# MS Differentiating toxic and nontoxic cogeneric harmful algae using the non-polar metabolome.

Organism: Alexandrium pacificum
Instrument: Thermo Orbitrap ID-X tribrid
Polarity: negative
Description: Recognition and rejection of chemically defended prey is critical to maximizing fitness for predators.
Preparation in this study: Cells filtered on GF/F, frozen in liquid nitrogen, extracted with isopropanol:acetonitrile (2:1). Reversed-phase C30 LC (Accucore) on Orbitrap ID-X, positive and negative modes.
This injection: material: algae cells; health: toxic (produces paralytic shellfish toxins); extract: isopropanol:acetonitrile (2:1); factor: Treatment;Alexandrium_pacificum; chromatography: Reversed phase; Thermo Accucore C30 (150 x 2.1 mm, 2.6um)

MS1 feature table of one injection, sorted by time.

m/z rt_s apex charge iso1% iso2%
785.603 329 1.2e5 1 48 -
954.515 329 1.2e5 - - -
823.516 330 2.2e5 1 44 -
1406.038 330 1.8e5 1 88 68
854.558 330 1.0e5 1 76 -
827.539 331 5.7e5 1 60 31
595.542 331 4.4e5 1 28 -
248.961 331 3.2e5 - - -
951.546 331 2.9e5 - - -
880.579 331 2.6e5 - - -
830.540 331 1.5e5 - - -
1027.725 331 1.2e5 - - -
858.548 332 1.4e5 1 54 -
387.026 332 1.2e5 - - -
808.541 333 1.2e5 1 61 -
799.582 334 3.2e5 1 56 -
694.563 334 5.5e5 1 42 10
719.594 334 2.0e5 1 55 -
1020.539 334 1.1e5 1 53 -
479.091 334 1.1e5 - - -
697.468 335 5.7e5 1 37 -
1043.516 335 1.1e5 1 78 -
823.610 335 1.1e5 1 56 -
856.608 335 2.3e5 1 55 -
645.495 335 2.3e5 1 30 -
957.683 335 1.8e5 1 58 -
696.471 335 1.6e5 - - -
1078.744 335 1.3e5 - - -
759.578 335 1.1e5 1 51 -
789.565 336 7.2e5 1 24 -
691.501 336 6.2e5 1 33 -
1179.942 336 2.6e5 1 90 35
745.610 336 2.3e5 1 40 -
1152.945 336 2.2e5 - - -
745.599 336 2.0e5 1 56 -
677.573 336 1.5e5 1 37 -
815.641 336 1.2e5 1 64 -
956.531 336 1.2e5 - - -
397.889 336 1.2e5 - - -
585.473 337 3.5e5 1 26 -
787.594 337 2.9e5 1 43 -
773.620 337 1.7e5 1 52 -
750.550 337 1.5e5 - - -
672.534 337 1.4e5 1 46 -
525.465 337 1.2e5 - - -
674.503 338 2.9e5 1 49 -
942.660 338 2.9e5 - - -
1088.664 338 2.3e5 1 72 -
1077.741 338 1.4e5 - - -
944.657 338 1.3e5 - - -
1860.379 338 2.6e5 1 120 85
1205.957 338 1.7e5 1 72 -
997.693 338 1.6e5 1 75 -
881.652 339 3.4e5 1 53 21
1179.958 339 3.3e5 1 66 36
805.620 339 3.2e5 1 54 15
535.474 339 2.6e5 1 41 -
610.541 339 1.4e5 1 55 -
1023.685 339 1.1e5 - - -
1015.975 339 1.4e5 1 84 -
1091.992 339 1.3e5 - - -
892.659 339 1.0e5 1 59 -
611.489 340 5.9e5 1 41 -
1205.974 340 3.8e5 1 83 46
1231.973 340 2.2e5 1 76 -
987.490 340 1.2e5 1 71 -
733.610 340 1.2e5 1 68 -
1022.682 340 3.7e5 - - -
847.646 340 2.1e5 1 58 -
691.552 340 1.9e5 1 58 -
943.664 340 1.8e5 - - -
841.656 340 1.8e5 1 46 -
705.677 340 1.2e5 - - -
226.995 340 1.2e5 - - -
721.672 340 1.1e5 - - -
703.495 340 1.1e5 - - -
833.651 340 1.1e5 - - -
1353.831 340 1.0e5 1 59 -
993.560 341 6.9e5 1 73 18
691.599 341 4.8e5 1 52 12
759.626 341 1.8e5 1 58 -
991.689 341 1.5e5 1 53 29
593.487 341 4.6e5 1 43 -
745.578 341 4.5e5 1 49 -
737.536 341 2.8e5 1 46 -
708.578 341 2.3e5 1 64 -
1032.018 341 2.3e5 1 59 -
727.508 341 1.8e5 - - -
1218.039 341 1.5e5 1 55 -
437.023 341 1.5e5 - - -
308.998 341 1.4e5 - - -
703.661 341 1.2e5 1 59 -
715.646 341 1.1e5 - - -
787.621 341 1.0e5 - - -
595.542 342 7.0e5 1 44 9
751.584 342 4.5e5 1 52 17
565.405 342 3.4e5 1 36 -
663.629 342 3.3e5 1 47 -
1247.311 342 2.2e5 1 89 96
705.512 342 2.1e5 1 53 -
547.399 342 1.7e5 - - -
781.543 342 1.7e5 - - -
782.547 342 1.4e5 - - -
590.408 342 1.3e5 - - -
541.488 342 1.1e5 - - -
639.477 343 6.1e5 1 38 -
731.528 343 3.3e5 1 48 -
591.404 343 2.7e5 1 33 -
542.492 343 2.6e5 - - -
1490.059 343 2.2e5 1 110 57
248.961 343 2.1e5 - - -
564.408 343 1.7e5 1 35 69
397.889 343 1.1e5 - - -
891.578 343 4.3e5 1 42 -
767.571 343 3.8e5 1 49 34
845.588 343 2.8e5 1 62 -
717.615 343 2.6e5 1 32 -
1550.034 343 1.1e5 - - -
723.484 344 2.4e5 1 33 -
1716.144 344 1.1e5 1 149 87
1626.064 344 1.4e5 1 142 87
1832.051 344 1.3e5 1 124 -
212.911 345 2.0e5 - - -
799.515 345 1.7e5 1 59 -
173.435 345 1.7e5 - - -
801.498 345 1.4e5 1 44 -
1672.913 345 1.5e5 1 117 70
1896.084 345 1.5e5 1 102 -
1116.543 345 1.4e5 - - -
633.619 346 2.9e5 1 48 -
1000.529 346 2.6e5 1 73 19
1095.522 346 2.2e5 1 71 -
691.501 346 1.1e5 - - -
1119.515 346 2.8e5 1 90 25
1080.557 346 1.5e5 1 69 -
1057.504 346 1.3e5 1 78 -
1038.546 346 1.3e5 - - -
747.614 346 1.1e5 1 62 -
705.579 347 6.6e5 1 46 13
1133.531 347 1.6e5 1 62 -
1083.534 347 1.3e5 - - -
1115.540 348 1.5e5 - - -
1041.499 348 1.1e5 1 83 -
778.560 348 1.8e5 1 47 -
1670.138 348 1.5e5 1 106 84
757.543 348 1.1e5 1 52 -
200.859 349 1.6e5 - - -
724.519 349 4.8e5 1 50 -
678.529 349 3.8e5 1 30 -
799.582 349 2.0e5 1 56 -
1549.084 349 1.3e5 1 105 70
988.709 349 1.2e5 1 80 -
804.576 350 6.1e5 1 54 16
825.604 350 1.0e5 - - -
749.499 350 5.7e5 1 48 -
749.605 350 3.5e5 1 46 -
789.565 350 1.8e5 1 53 -
600.512 351 1.9e5 - - -
796.540 351 1.8e5 1 63 -
967.509 351 3.2e5 1 75 -
775.621 351 2.8e5 1 63 -
993.560 351 1.4e5 1 70 -
750.550 351 1.1e5 1 57 -
921.503 352 1.7e5 1 51 -
1258.005 353 3.8e5 1 82 36
397.889 353 1.9e5 - - -
1662.872 353 1.7e5 1 125 79
817.656 353 1.2e5 - - -
316.948 353 1.1e5 - - -
551.517 353 3.3e5 1 33 -
637.505 353 1.9e5 1 44 -
1576.048 353 1.5e5 1 146 -
977.710 353 1.3e5 1 75 -
1059.715 353 1.2e5 - - -
173.436 353 1.1e5 - - -
1009.699 353 1.1e5 1 63 -
672.534 354 1.9e5 1 69 -
627.476 354 1.5e5 1 57 -
384.935 354 1.3e5 - - -
777.600 354 4.1e5 1 54 15
159.975 354 4.0e5 - - -
699.568 354 2.2e5 1 49 -
156.981 354 2.0e5 - - -
907.667 355 1.6e5 1 62 -
708.578 355 1.4e5 1 46 -
997.678 355 1.4e5 - - -
767.571 355 1.4e5 1 49 -
170.833 355 1.3e5 - - -
707.527 355 4.3e5 1 40 12
159.979 356 1.2e5 - - -
1033.666 356 1.2e5 - - -
709.562 357 2.6e5 1 41 -
986.707 357 2.0e5 1 48 -
1283.752 357 1.4e5 1 96 -
1047.694 357 1.4e5 1 65 -
1346.749 357 1.2e5 1 79 -
627.346 358 1.2e5 - - -
1255.702 359 3.8e5 1 80 33
679.552 359 1.5e5 1 41 -
817.657 360 3.4e5 1 61 -
